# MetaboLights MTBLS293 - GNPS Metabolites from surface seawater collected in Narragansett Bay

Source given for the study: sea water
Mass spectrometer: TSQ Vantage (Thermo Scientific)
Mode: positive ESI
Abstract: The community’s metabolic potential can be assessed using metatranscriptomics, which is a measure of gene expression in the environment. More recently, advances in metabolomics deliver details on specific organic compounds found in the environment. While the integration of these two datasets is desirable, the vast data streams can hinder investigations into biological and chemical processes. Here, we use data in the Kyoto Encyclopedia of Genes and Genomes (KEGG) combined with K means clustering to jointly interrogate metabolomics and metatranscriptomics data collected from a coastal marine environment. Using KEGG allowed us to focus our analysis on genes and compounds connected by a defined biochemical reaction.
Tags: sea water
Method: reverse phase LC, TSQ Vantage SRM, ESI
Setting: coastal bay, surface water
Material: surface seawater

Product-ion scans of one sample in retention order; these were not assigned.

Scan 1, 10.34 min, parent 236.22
Product m/z, Intensity
87.0911, 0.040
104.8994, 0.092
128.9608, 0.031
143.8664, 0.042
162.8246, 0.034
163.8508, 0.065
177.0912, 0.081
179.1889, 0.195
180.0985, 0.233
181.2002, 0.137
190.0438, 0.072
190.8190, 1.000
194.1199, 0.056
194.9569, 0.286
198.0895, 0.031
210.9564, 0.037
218.0734, 0.369
219.0363, 0.176
222.1358, 0.065

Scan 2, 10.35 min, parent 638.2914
Product m/z, Intensity
203.0639, 0.047
245.0541, 0.234
262.0744, 1.000
263.3130, 0.104
358.9053, 0.080
359.9841, 0.064
376.0587, 0.416
377.0745, 0.156
378.9233, 0.038
394.4269, 0.022
504.4677, 0.041
523.5046, 0.052
538.6317, 0.030
542.7602, 0.033
620.2040, 0.089
621.1912, 0.176
628.6784, 0.113
629.2314, 0.034

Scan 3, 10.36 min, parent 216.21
Product m/z, Intensity
134.1182, 0.030
145.9809, 0.021
156.0427, 0.033
157.1035, 0.068
170.0305, 0.077
170.9722, 0.089
172.2101, 0.033
173.1007, 0.074
174.7874, 0.295
184.1290, 0.025
195.1832, 0.020
197.9317, 1.000
199.0287, 0.234

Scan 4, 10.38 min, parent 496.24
Product m/z, Intensity
162.0494, 0.132
280.9167, 0.042
292.0327, 0.277
317.2217, 0.654
324.3492, 0.360
344.4008, 0.712
351.0833, 0.042
360.2500, 0.061
365.2552, 0.313
378.2489, 0.382
383.1236, 0.246
386.1200, 0.280
397.3301, 0.534
405.9468, 0.391
416.0095, 0.292
436.2816, 0.658
443.2268, 0.401
447.2004, 0.214
451.1143, 0.229
454.8132, 0.668
460.4167, 0.038
464.9716, 1.000
478.0980, 0.817

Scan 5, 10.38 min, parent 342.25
Product m/z, Intensity
221.8490, 0.029
237.0770, 0.034
261.1401, 0.320
278.8930, 0.031
297.2168, 0.089
301.0999, 0.036
306.2126, 0.027
308.2156, 0.036
324.0798, 0.221
325.1470, 1.000
327.9766, 0.034

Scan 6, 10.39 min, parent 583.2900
Product m/z, Intensity
264.2894, 0.025
333.2375, 0.059
339.2298, 0.058
349.0286, 0.051
405.0251, 0.021
424.4262, 0.065
427.2479, 0.220
450.0917, 0.037
452.2304, 0.264
468.2790, 0.023
481.5446, 0.062
495.8493, 0.082
497.3657, 0.079
500.4990, 0.049
503.4387, 0.095
520.2085, 0.029
525.2631, 1.000
526.0964, 0.097
538.0958, 0.067
540.3604, 0.072
546.0703, 0.076
547.1763, 0.039
564.4828, 0.053
565.2545, 0.164

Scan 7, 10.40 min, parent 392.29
Product m/z, Intensity
148.9454, 1.000
149.9461, 0.535
166.9200, 0.302
167.9582, 0.142
199.1030, 0.052
227.2886, 0.113
248.1929, 0.027
260.1915, 0.030
260.9776, 0.056
261.8561, 0.078
278.9637, 0.137
280.0570, 0.292
296.8027, 0.022
333.2043, 0.063
350.7802, 0.050
356.7332, 0.031
365.8613, 0.055
373.6860, 0.042
374.2147, 0.076

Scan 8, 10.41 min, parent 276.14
Product m/z, Intensity
198.9659, 1.000
220.1203, 0.038
225.9497, 0.021
231.2020, 0.032
234.8509, 0.367
240.1521, 0.028
241.1933, 0.024
244.0103, 0.084
257.9986, 0.260
258.7788, 0.826

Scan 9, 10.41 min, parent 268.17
Product m/z, Intensity
88.0347, 0.029
95.0854, 0.091
96.1105, 0.059
101.8626, 0.039
105.0532, 0.109
140.0422, 0.022
172.1121, 0.057
185.1140, 0.043
187.0804, 0.131
211.1087, 0.075
212.1507, 0.130
214.2236, 0.027
223.1484, 0.648
224.2781, 0.249
226.2168, 0.155
226.9947, 1.000
239.1870, 0.195
250.2177, 0.833
251.0079, 0.196
251.9848, 0.118
252.7925, 0.031
255.8618, 0.029
262.0212, 0.219

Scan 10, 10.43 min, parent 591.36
Product m/z, Intensity
177.0166, 0.826
223.0505, 0.109
246.2166, 0.105
265.1226, 0.296
286.2940, 0.179
309.0766, 1.000
310.1324, 0.308
353.2572, 0.395
360.2209, 0.098
371.6507, 0.519
397.2556, 0.564
414.9106, 0.164
451.2059, 0.116
457.0009, 0.232
458.8698, 0.161
459.5599, 0.236
484.8644, 0.082
485.3687, 0.708
493.3733, 0.191
503.2913, 0.291
517.8652, 0.178
532.6695, 0.294
547.3394, 0.924
549.5339, 0.156
555.6551, 0.271
557.0812, 0.190
573.4910, 0.386
575.5286, 0.234

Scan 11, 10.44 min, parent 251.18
Product m/z, Intensity
99.0595, 0.035
101.0824, 0.045
114.9986, 0.057
116.9632, 1.000
133.0990, 0.022
135.0715, 0.263
154.0856, 0.067
174.8941, 0.868
177.1230, 0.027
190.9939, 0.041
193.0322, 0.218
200.9510, 0.021
205.1109, 0.074
206.0844, 0.036
207.0878, 0.025
208.9156, 0.040
210.0903, 0.055
233.1168, 0.379
234.1648, 0.047
238.2833, 0.022

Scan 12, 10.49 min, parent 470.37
Product m/z, Intensity
148.9120, 0.082
204.9958, 0.023
291.2018, 0.041
295.3670, 0.038
309.0757, 0.043
350.8480, 0.048
391.1522, 0.059
425.0827, 0.032
427.1438, 0.030
429.7764, 0.023
434.8919, 0.062
451.4866, 0.136
452.4030, 0.142
453.3226, 1.000
460.5263, 0.072
461.8412, 0.046

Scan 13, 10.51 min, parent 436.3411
Product m/z, Intensity
149.0555, 0.024
391.0261, 0.202
392.0029, 1.000
395.8568, 0.020
401.4181, 0.026
415.5074, 0.036
416.7287, 0.028
419.0999, 0.122
428.3122, 0.021

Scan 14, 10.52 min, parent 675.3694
Product m/z, Intensity
227.1768, 0.050
301.2585, 0.025
328.1292, 0.021
415.1906, 1.000
416.1397, 0.279
541.2957, 0.040
544.2982, 0.121
657.1240, 0.052
658.3365, 0.037

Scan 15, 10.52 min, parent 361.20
Product m/z, Intensity
122.8681, 0.134
131.1320, 0.101
157.1456, 0.129
159.1149, 0.166
163.1147, 0.293
169.1221, 0.131
173.0369, 0.163
175.0711, 0.278
181.0287, 0.583
184.8414, 0.149
199.2048, 0.201
205.0816, 0.109
209.0669, 0.119
231.1838, 0.135
237.2383, 0.187
241.1307, 0.264
269.3011, 0.234
283.1758, 0.132
286.1228, 0.112
287.1456, 0.321
289.2976, 0.202
301.2174, 0.237
305.1907, 0.727
314.8516, 0.146
315.3697, 0.109
325.2842, 0.489
343.2487, 1.000
344.0887, 0.145

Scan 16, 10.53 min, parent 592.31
Product m/z, Intensity
177.0574, 0.134
191.0704, 0.117
266.1642, 0.031
278.7882, 0.078
279.2917, 0.098
323.2966, 0.192
352.1813, 0.066
353.0680, 0.078
384.8283, 0.036
390.2867, 0.067
396.8642, 0.047
427.3606, 0.046
428.5237, 0.109
451.7831, 0.041
462.3982, 0.173
463.3333, 0.039
470.2756, 0.032
473.2233, 0.165
503.4252, 0.084
513.3873, 0.094
528.9895, 0.173
529.5000, 0.052
533.1818, 0.074
548.7874, 0.182
554.9680, 0.031
556.1406, 0.167
557.0455, 0.290
575.1953, 1.000

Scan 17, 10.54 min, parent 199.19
Product m/z, Intensity
70.0955, 0.028
72.0632, 0.034
79.1140, 0.027
81.0613, 0.033
82.9587, 0.050
83.9388, 0.066
85.9724, 0.035
92.9122, 0.030
93.9277, 0.044
94.9933, 0.023
96.0549, 0.051
96.8648, 0.024
97.8843, 0.082
107.0954, 0.045
107.9878, 0.059
110.9602, 0.044
112.0756, 0.031
125.0493, 0.046
129.0248, 0.022
156.9561, 0.035
157.9065, 1.000
163.0090, 0.040
177.9861, 0.021
180.9227, 0.150
187.0481, 0.045

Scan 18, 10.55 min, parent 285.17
Product m/z, Intensity
151.0234, 0.075
155.9860, 0.023
189.0676, 0.023
207.1010, 0.309
231.2574, 0.064
238.9545, 0.031
243.0915, 0.023
249.2095, 0.105
267.1596, 1.000
268.0792, 0.025
276.2087, 0.042

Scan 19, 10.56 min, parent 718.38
Product m/z, Intensity
342.1219, 0.233
438.9628, 0.491
466.0426, 0.109
472.3736, 0.209
498.2024, 0.326
503.0658, 0.277
519.3583, 0.208
566.5311, 0.713
567.1316, 0.128
569.2654, 0.415
571.0129, 0.453
629.2815, 0.113
659.2500, 0.070
665.4167, 0.043
680.9725, 1.000
682.8734, 0.912
699.6611, 0.460
700.3354, 0.951

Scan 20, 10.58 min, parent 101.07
Product m/z, Intensity
58.9779, 0.478
59.9007, 1.000
82.9570, 0.194
83.9016, 0.068

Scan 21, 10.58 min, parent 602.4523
Product m/z, Intensity
170.0833, 0.027
212.1032, 1.000
252.1079, 0.108
330.2289, 0.164
361.1967, 0.173
369.4179, 0.104
373.0581, 0.286
416.9958, 0.223
423.1919, 0.084
454.0739, 0.236
465.2838, 0.207
471.0301, 0.164
473.2007, 0.117
482.3615, 0.134
521.9135, 0.162
542.2753, 0.070
548.8657, 0.203
549.5378, 0.067
557.7396, 0.529
558.9813, 0.388
566.0847, 0.139
567.1819, 0.294
584.2982, 0.539
585.1516, 0.746

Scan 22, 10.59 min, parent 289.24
Product m/z, Intensity
106.9483, 0.035
115.9861, 0.065
127.1311, 0.024
131.0350, 0.030
136.0008, 0.039
156.0300, 0.030
163.1097, 0.094
183.1260, 0.038
185.1460, 0.056
213.2560, 0.050
221.1287, 0.039
224.9707, 0.044
229.1680, 0.159
229.9960, 0.068
236.2090, 0.027
243.1706, 0.101
247.1382, 0.072
248.0070, 0.252
253.1450, 0.058
254.0590, 0.048
258.7435, 0.123
271.0393, 1.000
272.0305, 0.024
274.7320, 0.142

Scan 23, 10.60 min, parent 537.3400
Product m/z, Intensity
212.1094, 1.000
213.0474, 0.027
323.3066, 0.063
374.2031, 0.025
401.1369, 0.039
421.8412, 0.064
422.9286, 0.583
423.5164, 0.024
424.9545, 0.138
430.9917, 0.062
490.9954, 0.088
495.1089, 0.023
505.8261, 0.125
509.1876, 0.063
512.7184, 0.052
519.3171, 0.108
522.9607, 0.061

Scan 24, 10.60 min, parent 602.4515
Product m/z, Intensity
213.1210, 0.135
377.0025, 0.528
391.2788, 0.141
420.0567, 0.304
457.3829, 1.000
471.8835, 0.097
477.0833, 0.037
484.9767, 0.482
500.6636, 0.300
525.1273, 0.155
528.2906, 0.134
531.5000, 0.043
538.9626, 0.160
557.1667, 0.050
568.2219, 0.152
585.0113, 0.686
585.8321, 0.976
586.4471, 0.329

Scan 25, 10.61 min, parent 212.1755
Product m/z, Intensity
152.1369, 0.028
153.1196, 0.146
170.1256, 0.145
171.0965, 1.000
172.0480, 0.348
195.1021, 0.082

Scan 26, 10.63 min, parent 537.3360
Product m/z, Intensity
169.9090, 0.030
212.0937, 1.000
213.0903, 0.829
248.1973, 0.024
263.1717, 0.134
333.9527, 0.024
344.9668, 0.040
359.1847, 0.078
362.2066, 0.021
381.0541, 0.107
422.6843, 0.065
424.0997, 0.256
439.2835, 0.034
484.0128, 0.041
494.3301, 0.085
501.9855, 0.111
520.2257, 0.201
529.4037, 0.063

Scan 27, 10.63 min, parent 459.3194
Product m/z, Intensity
170.0145, 0.028
212.1826, 1.000
422.4812, 0.182
423.0261, 0.271

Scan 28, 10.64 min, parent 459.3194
Product m/z, Intensity
212.0919, 1.000
213.1430, 0.647
422.6870, 0.373
423.3268, 0.117
423.9011, 0.459
442.0021, 0.031
443.1645, 0.121

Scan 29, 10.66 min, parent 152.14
Product m/z, Intensity
66.9031, 0.062
67.8987, 0.083
82.0396, 0.054
83.9176, 0.064
93.0111, 0.115
95.9757, 0.409
98.0714, 0.036
107.0144, 0.166
107.8518, 0.073
108.9855, 0.234
109.9754, 1.000
122.9273, 0.048
123.9966, 0.566
135.0083, 0.174

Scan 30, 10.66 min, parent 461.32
Product m/z, Intensity
170.1124, 0.024
212.1416, 1.000
213.1062, 0.094
214.2134, 0.037
422.6897, 0.294
423.2367, 0.136
423.9367, 0.056
424.8536, 0.061
443.2570, 0.077
444.1740, 0.028
